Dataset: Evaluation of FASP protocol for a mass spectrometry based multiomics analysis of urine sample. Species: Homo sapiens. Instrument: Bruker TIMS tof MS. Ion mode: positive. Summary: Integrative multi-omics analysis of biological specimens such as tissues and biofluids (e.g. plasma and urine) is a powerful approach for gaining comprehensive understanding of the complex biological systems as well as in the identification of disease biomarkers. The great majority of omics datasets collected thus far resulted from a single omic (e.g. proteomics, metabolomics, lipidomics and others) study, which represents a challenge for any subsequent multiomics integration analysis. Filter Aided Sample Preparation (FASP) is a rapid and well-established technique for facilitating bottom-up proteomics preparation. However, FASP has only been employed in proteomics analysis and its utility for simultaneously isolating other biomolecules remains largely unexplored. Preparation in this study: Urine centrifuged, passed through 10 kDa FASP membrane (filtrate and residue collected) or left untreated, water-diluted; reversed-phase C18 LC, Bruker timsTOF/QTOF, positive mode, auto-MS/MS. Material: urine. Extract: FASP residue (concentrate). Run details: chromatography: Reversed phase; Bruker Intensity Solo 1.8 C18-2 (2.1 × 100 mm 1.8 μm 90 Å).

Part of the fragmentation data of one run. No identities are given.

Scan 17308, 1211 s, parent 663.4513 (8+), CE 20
666.462/14.8 665.476/18.5
665.454/18.0 663.457/100.0
661.536/14.0 661.469/17.2
607.392/22.4 551.326/13.8
543.389/14.0 496.269/15.8
495.262/54.0 440.208/12.6
439.202/12.6 383.143/15.0
370.351/12.3 369.349/65.0
278.219/14.3 245.224/13.0
136.118/11.1 135.114/20.9
124.118/13.8 71.085/21.9

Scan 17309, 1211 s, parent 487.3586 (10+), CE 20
950.719/4.2 525.361/2.7
496.103/2.7 490.308/13.5
489.340/6.0 487.359/100.0
485.378/10.2 443.405/12.9
442.405/17.7 425.399/19.8
424.397/33.6 371.229/12.0
357.384/8.7 337.286/2.7
315.239/2.7 158.137/10.8
131.646/2.7 126.126/9.0
117.939/2.7 73.029/9.6
46.064/13.5 41.039/9.0

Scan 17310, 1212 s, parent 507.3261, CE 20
507.326/100.0 488.313/2.3
422.222/2.8 371.162/7.0
297.280/5.9 243.134/2.3
231.900/2.3 189.979/2.3
133.102/10.1

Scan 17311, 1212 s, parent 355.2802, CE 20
355.278/100.0 198.185/15.7
138.029/7.6 58.066/82.6
46.064/19.9

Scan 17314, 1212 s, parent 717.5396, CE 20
717.538/100.0 715.565/7.1
715.526/20.3 577.421/6.9
563.446/6.6 515.298/6.8
494.333/7.1 370.347/8.2
369.350/12.7 353.240/9.2
353.226/6.6 351.212/56.8
350.195/8.7 349.238/8.4
349.195/52.2 347.182/15.2
345.162/7.1 337.257/6.9
335.218/10.0 333.205/19.1
279.335/6.9 95.084/6.8

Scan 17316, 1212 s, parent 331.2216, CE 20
331.222/100.0 265.026/15.8
240.267/14.4 224.029/7.9

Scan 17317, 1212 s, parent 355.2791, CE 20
355.280/100.0 296.295/15.9
217.145/22.6 205.942/10.3
58.066/34.9 57.070/18.2
41.037/17.9

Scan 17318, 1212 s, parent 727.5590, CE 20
727.559/100.0 725.537/21.7
686.435/36.9 685.429/50.5
658.396/10.2 613.478/11.2
574.420/11.2 549.487/11.5
466.392/12.5 361.240/11.9
361.225/10.2 360.219/14.9
359.217/60.4 358.203/20.7
357.202/34.6 341.205/11.9
339.186/13.9 337.272/12.5
184.071/10.8 153.087/14.6
55.053/20.3 46.065/66.8

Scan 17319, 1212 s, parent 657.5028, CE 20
657.505/100.0 638.610/13.0
612.977/7.3 602.525/14.2
591.500/20.7 591.363/6.5
526.352/8.8 371.107/3.4
369.363/14.6 332.264/10.7
319.217/6.9 277.287/9.6
151.185/3.4 133.093/12.3
85.101/18.8 59.911/3.4
55.988/3.4

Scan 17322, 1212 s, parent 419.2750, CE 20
419.275/100.0 409.241/1.6
396.075/2.1 347.250/3.2
311.128/3.8 306.205/3.1
212.964/3.7 97.027/3.5
88.869/0.8 86.962/0.8
75.892/0.8 52.999/3.8
43.054/3.2

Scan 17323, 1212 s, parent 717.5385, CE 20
717.539/100.0 715.518/19.3
461.325/6.4 353.226/9.6
352.217/13.2 351.212/69.6
350.202/19.0 349.244/5.2
349.230/7.0 349.197/61.6
349.154/5.9 347.181/11.6
335.222/5.5 332.191/5.4
289.075/10.4 283.260/5.5
278.215/5.9 223.093/7.7
214.172/11.9 184.076/13.2
159.118/5.1 95.086/6.8

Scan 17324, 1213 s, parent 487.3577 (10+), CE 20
489.418/2.2 489.338/3.6
489.310/5.4 487.358/100.0
447.342/6.8 443.403/6.0
442.410/19.2 426.391/7.0
425.393/5.4 424.393/18.4
419.161/6.6 269.188/9.2
218.156/10.2 176.147/9.0
158.135/7.4 90.016/6.6
74.224/5.2 60.082/7.0
57.068/6.4 47.067/6.6
46.065/34.3 46.036/1.8

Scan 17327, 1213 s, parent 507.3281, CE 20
507.327/100.0 447.341/5.2
442.293/2.9 429.342/14.9
421.210/6.8 399.177/10.7
390.306/12.0 293.934/2.9
281.063/3.2 135.165/2.9

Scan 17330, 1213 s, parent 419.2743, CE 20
419.275/100.0 368.242/0.6
343.716/2.0 306.210/2.9
293.136/3.9 245.079/3.4
234.031/2.6 200.100/3.1
57.068/4.5 53.000/3.9

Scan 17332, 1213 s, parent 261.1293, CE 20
261.129/100.0 249.826/3.6
158.955/3.6 41.038/14.0

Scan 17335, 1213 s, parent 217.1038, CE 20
217.106/85.7 153.023/21.4
147.093/100.0 116.221/21.4

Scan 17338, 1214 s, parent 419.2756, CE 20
419.274/100.0 347.246/1.8
165.153/0.9 149.021/3.1
115.021/4.7 78.914/0.9
58.064/2.2 46.065/5.5

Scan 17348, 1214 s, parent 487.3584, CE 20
487.360/100.0 469.442/11.7
442.407/51.1 427.404/11.7
426.308/3.4 425.396/23.1
424.391/26.1 408.361/11.7
388.845/3.4 387.755/9.9
372.083/3.4 311.126/12.1
176.144/16.7 160.114/15.1
158.137/14.8 53.930/3.4
46.036/16.3

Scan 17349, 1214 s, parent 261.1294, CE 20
261.129/100.0 204.351/6.3
123.408/6.3 118.746/6.3
111.144/6.3 104.718/6.3
95.523/6.3

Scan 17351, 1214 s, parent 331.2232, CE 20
331.224/100.0 280.152/4.5
253.977/4.5 240.268/16.1
214.762/4.5 58.066/36.2
57.070/29.2

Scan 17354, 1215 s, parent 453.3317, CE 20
453.331/100.0 351.139/2.2
347.124/7.5 325.099/9.2
297.686/2.2 287.732/2.2
250.815/2.2 188.039/15.3
187.036/68.9 147.811/2.2
142.937/11.4 111.079/11.9
74.058/3.2

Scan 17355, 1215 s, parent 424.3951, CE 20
424.395/100.0 357.145/12.4
285.284/2.1 255.929/6.4
234.935/2.1 142.124/2.1
121.097/5.5 67.058/8.6
66.039/2.1 62.982/7.6
57.070/31.3 43.053/29.1

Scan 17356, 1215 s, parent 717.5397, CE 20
717.540/100.0 715.516/19.2
647.556/8.3 603.436/5.6
353.225/14.8 352.217/7.1
351.214/21.4 351.195/5.8
350.235/7.6 350.203/8.1
349.195/35.2 347.182/21.2
337.225/6.6 335.220/13.6
333.225/10.8 333.197/11.3
259.243/6.0 219.211/6.6
167.065/5.8 149.134/7.1
147.115/8.5 71.085/8.0

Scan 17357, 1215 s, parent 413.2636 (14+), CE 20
997.487/3.8 825.287/3.8
591.267/4.2 433.158/29.5
415.187/13.1 415.152/11.0
415.043/12.7 413.262/100.0
405.496/3.8 384.411/12.2
336.113/21.9 295.697/11.0
248.952/3.8 184.630/3.8
159.115/19.0 142.937/76.4
142.892/24.9 57.074/19.4
45.033/11.8 43.526/3.8

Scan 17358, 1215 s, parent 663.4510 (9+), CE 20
665.456/23.1 663.458/80.7
661.534/14.3 608.390/14.3
607.388/18.1 543.383/20.8
496.270/13.5 495.270/43.0
439.202/64.3 383.138/11.7
370.353/26.3 369.351/100.0
295.221/13.7 267.117/11.1
227.178/11.7 215.178/16.4
172.119/16.1 147.119/11.1
144.917/11.7 136.047/11.4
109.099/12.0 57.071/19.0

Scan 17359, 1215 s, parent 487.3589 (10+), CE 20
489.421/11.2 489.362/3.4
489.336/2.6 489.160/6.9
487.359/100.0 442.408/4.9
432.343/8.9 425.400/2.2
424.394/20.9 419.351/10.1
359.476/1.8 315.440/1.8
211.970/1.8 184.391/5.7
171.626/1.8 104.988/1.8
74.886/3.9 71.086/6.7
47.244/1.8 46.071/7.3
46.065/6.9 43.992/1.8

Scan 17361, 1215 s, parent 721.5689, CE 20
721.568/100.0 719.592/5.9
719.553/39.6 663.451/16.8
607.389/3.1 551.322/5.1
496.266/5.2 495.264/8.7
355.231/3.8 354.233/7.0
353.228/55.5 352.214/7.9
351.214/20.8 350.197/3.2
251.122/3.3 205.192/3.0
196.101/3.9 187.145/3.9
176.147/3.3 161.102/3.6
149.132/3.2 59.061/3.9

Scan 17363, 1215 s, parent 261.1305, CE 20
261.130/100.0 137.024/2.8
134.096/12.5 45.982/2.8

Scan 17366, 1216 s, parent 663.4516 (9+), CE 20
666.640/32.5 665.421/30.0
663.450/84.4 661.567/33.1
661.529/45.6 609.388/32.5
608.391/33.1 607.384/64.4
495.263/100.0 383.137/48.8
371.355/31.9 369.347/86.9
323.257/34.4 296.229/33.1
295.116/31.2 197.153/30.0
184.070/42.5 159.115/32.5
147.116/30.0 110.104/33.1
81.068/36.9 57.070/36.3

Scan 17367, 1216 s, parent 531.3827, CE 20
531.383/100.0 485.344/8.1
462.431/4.8 412.243/2.8
289.229/8.6 248.094/11.9
217.254/2.3 215.061/2.3
133.050/18.9 130.836/2.3
130.158/2.3

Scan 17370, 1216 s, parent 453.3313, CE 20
453.331/50.4 386.187/7.9
341.266/4.1 315.166/7.1
284.293/3.4 205.045/3.9
190.999/5.2 188.052/12.4
188.040/16.5 187.036/100.0

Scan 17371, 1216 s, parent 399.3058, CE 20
399.307/100.0 369.195/8.1
347.254/10.3 338.335/7.7
297.278/3.6 268.261/9.2
264.271/10.7 256.203/1.9
198.994/1.9 184.071/5.4
172.119/6.9 85.999/6.6
57.954/1.9 46.064/28.1

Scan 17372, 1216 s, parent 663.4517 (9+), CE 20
665.464/17.4 665.442/29.0
663.460/100.0 661.524/23.2
607.386/28.6 564.476/21.4
552.328/18.8 496.268/39.8
495.263/70.7 440.203/17.4
439.202/58.0 369.351/42.0
327.078/19.9 277.214/31.2
215.181/16.7 201.165/15.6
175.148/16.3 137.133/26.8
135.115/16.7 111.115/20.3
95.084/25.7 55.054/15.2

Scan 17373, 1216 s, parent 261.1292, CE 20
261.127/100.0 230.137/16.7
223.096/16.7 135.117/64.8

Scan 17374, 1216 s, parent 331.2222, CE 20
286.135/16.4 240.267/41.8
165.978/85.4 157.062/100.0
41.026/70.9

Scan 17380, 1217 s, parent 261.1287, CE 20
261.129/100.0 191.077/29.6
46.545/4.6 41.040/28.1

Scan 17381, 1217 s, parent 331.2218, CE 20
303.929/20.9 259.114/100.0
129.127/20.9

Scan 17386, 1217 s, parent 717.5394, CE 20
717.537/100.0 715.524/20.7
673.567/6.6 600.506/6.6
433.288/6.8 383.330/7.5
370.353/9.3 353.229/19.8
352.218/7.1 351.214/40.5
350.196/13.2 349.234/7.3
349.197/44.5 348.185/6.8
347.180/22.5 335.213/14.3
333.199/10.5 287.199/7.0
263.122/7.3 184.074/13.2
60.043/6.6 59.050/9.6

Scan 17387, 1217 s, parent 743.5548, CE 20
743.551/100.0 741.545/33.4
685.584/18.6 685.427/21.3
663.445/11.2 617.512/12.8
607.393/11.8 563.488/13.5
551.498/11.2 490.525/11.2
464.391/12.8 447.325/10.5
378.232/15.9 377.230/50.3
375.212/57.1 374.201/10.1
339.287/11.2 295.221/14.5
189.159/10.1 184.074/49.7
149.130/23.0 69.070/18.9

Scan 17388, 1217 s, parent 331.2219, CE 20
331.221/100.0 240.265/41.2
129.987/36.8 121.061/36.8

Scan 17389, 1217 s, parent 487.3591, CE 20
487.357/100.0 447.338/5.8
443.411/6.6 442.405/9.8
424.395/16.5 408.362/6.0
316.776/1.8 305.157/5.4
285.219/8.6 251.987/1.8
193.219/1.8 93.036/11.2
73.029/22.1 46.065/26.7

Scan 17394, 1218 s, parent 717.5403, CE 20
717.538/100.0 715.536/9.5
572.116/6.2 465.351/4.7
369.353/6.4 353.231/5.1
351.214/26.7 350.203/7.3
349.198/30.8 347.184/5.1
336.227/4.2 335.218/9.2
334.206/7.3 333.209/4.7
287.273/4.7 203.104/6.9
187.143/5.0 184.071/5.8
175.145/8.7 147.116/5.0
59.051/6.9 55.053/6.0

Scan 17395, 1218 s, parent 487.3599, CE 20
487.358/100.0 465.361/2.5
443.459/15.1 442.410/10.3
425.404/6.7 424.390/17.9
345.090/13.4 316.179/13.4
315.180/6.4 204.239/2.5
57.071/9.5

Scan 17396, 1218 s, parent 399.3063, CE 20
399.307/100.0 349.281/9.2
311.292/15.4 179.178/11.6
175.062/9.7 133.102/8.9
46.065/27.3 43.055/14.9

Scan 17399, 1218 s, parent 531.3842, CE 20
531.384/100.0 529.400/8.9
514.438/10.9 484.728/2.9
464.391/16.0 447.232/2.9
394.207/2.9 357.144/13.7
349.183/11.8 205.791/2.9
181.093/2.9 133.004/2.9
105.057/2.9 60.043/20.1

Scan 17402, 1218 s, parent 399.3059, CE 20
399.306/100.0 353.364/9.5
338.329/12.0 329.241/9.5
314.199/14.0 297.279/6.4
248.992/14.6 228.126/9.2
222.139/16.8 208.267/9.2
148.100/4.2 136.825/2.5
110.985/2.5 93.069/14.0
46.066/22.4

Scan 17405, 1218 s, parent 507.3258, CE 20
507.328/100.0 505.314/21.4
462.249/16.8 238.252/10.0
140.859/4.1 76.041/25.9

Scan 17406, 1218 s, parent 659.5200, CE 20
659.518/100.0 657.635/9.5
657.502/37.8 644.627/6.6
639.471/15.5 607.389/4.9
597.325/7.2 495.266/10.5
489.419/11.5 439.211/7.6
403.286/6.9 383.330/16.8
383.148/11.8 363.178/8.2
319.217/15.1 283.263/12.2
277.213/11.2 239.232/5.9
207.100/10.2 148.927/9.2
147.114/17.1 55.054/16.8

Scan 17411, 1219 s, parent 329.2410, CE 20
329.238/72.9 327.378/66.7
185.092/100.0

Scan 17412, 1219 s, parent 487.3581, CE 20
487.359/100.0 442.404/14.3
430.767/3.2 425.403/25.0
424.394/9.6 158.133/7.9
131.008/16.4 57.069/29.3
46.064/12.9

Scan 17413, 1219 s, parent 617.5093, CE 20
617.511/100.0 615.471/17.2
614.462/9.9 611.823/9.9
593.577/5.4 556.785/15.8
551.409/10.8 505.350/12.8
499.363/15.8 495.116/4.4
488.073/19.2 437.237/6.4
413.289/23.6 341.306/51.7
309.082/16.3 250.965/4.4
249.107/10.3 147.118/13.3

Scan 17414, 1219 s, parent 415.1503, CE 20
283.128/5.0 265.198/10.1
172.114/18.4 159.002/5.0
142.938/100.0 133.147/5.0
131.031/21.2 59.991/27.4
57.068/35.7

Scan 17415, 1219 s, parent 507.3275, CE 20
507.325/100.0 455.449/19.6
436.235/20.1 422.226/15.9
368.864/4.8 326.909/4.8
217.103/22.2 171.061/22.8
88.047/4.8

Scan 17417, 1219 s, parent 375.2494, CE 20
375.248/100.0 338.861/0.6
289.139/3.2 249.108/2.0
137.816/0.6 46.064/3.9
40.961/3.0

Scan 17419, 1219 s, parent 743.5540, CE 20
743.547/45.0 741.541/24.4
510.290/16.4 377.231/16.0
377.223/15.3 375.212/87.0
374.197/43.5 373.197/58.0
369.354/17.9 336.222/13.7
319.222/16.0 235.094/14.1
225.221/14.1 223.089/21.4
219.097/15.3 212.207/15.3
195.148/36.3 184.071/100.0
173.130/20.6 136.118/17.2
119.084/14.5 83.061/14.9

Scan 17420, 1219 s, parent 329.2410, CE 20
329.240/100.0 227.218/11.5
45.044/43.8

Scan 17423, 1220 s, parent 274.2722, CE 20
187.075/44.9 53.039/35.9
51.025/5.8 44.049/37.2
43.053/100.0

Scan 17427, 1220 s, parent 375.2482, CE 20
375.249/100.0 330.337/3.4
249.108/2.2 201.104/4.1
143.904/0.7 84.081/3.0

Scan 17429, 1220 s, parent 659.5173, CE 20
659.514/100.0 657.574/9.0
657.503/73.8 607.392/13.1
602.942/16.7 593.497/15.8
591.490/23.9 559.513/10.8
459.376/13.5 458.857/10.8
385.304/24.3 383.329/13.1
383.148/14.9 369.349/15.8
313.272/18.0 295.224/11.7
293.100/18.5 291.195/13.1
285.244/13.5 213.950/9.9
175.147/15.8 159.116/25.7

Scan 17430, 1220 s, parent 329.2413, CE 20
329.243/75.0 224.036/100.0
153.548/18.8 106.018/18.8
75.326/18.8 72.815/18.8

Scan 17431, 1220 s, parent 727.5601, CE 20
727.559/100.0 725.546/59.9
687.437/24.0 686.434/18.5
685.434/50.9 666.430/15.0
659.491/14.6 448.312/14.6
361.236/20.9 360.249/13.6
360.219/28.2 359.218/56.8
358.204/20.6 357.203/87.5
341.206/81.9 283.239/16.0
184.074/41.5 145.100/18.5
57.071/17.1 47.069/33.8
46.075/16.0 46.066/18.5

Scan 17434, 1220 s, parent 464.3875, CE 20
464.387/100.0 428.253/1.9
397.232/2.3 391.210/1.6
378.195/2.1 377.197/1.0
357.147/2.0 329.243/1.9
215.086/1.8 189.162/1.9
139.034/2.5 135.053/1.8
53.000/3.3

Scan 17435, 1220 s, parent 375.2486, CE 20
375.250/100.0 195.096/3.9
150.965/4.9 133.086/5.1
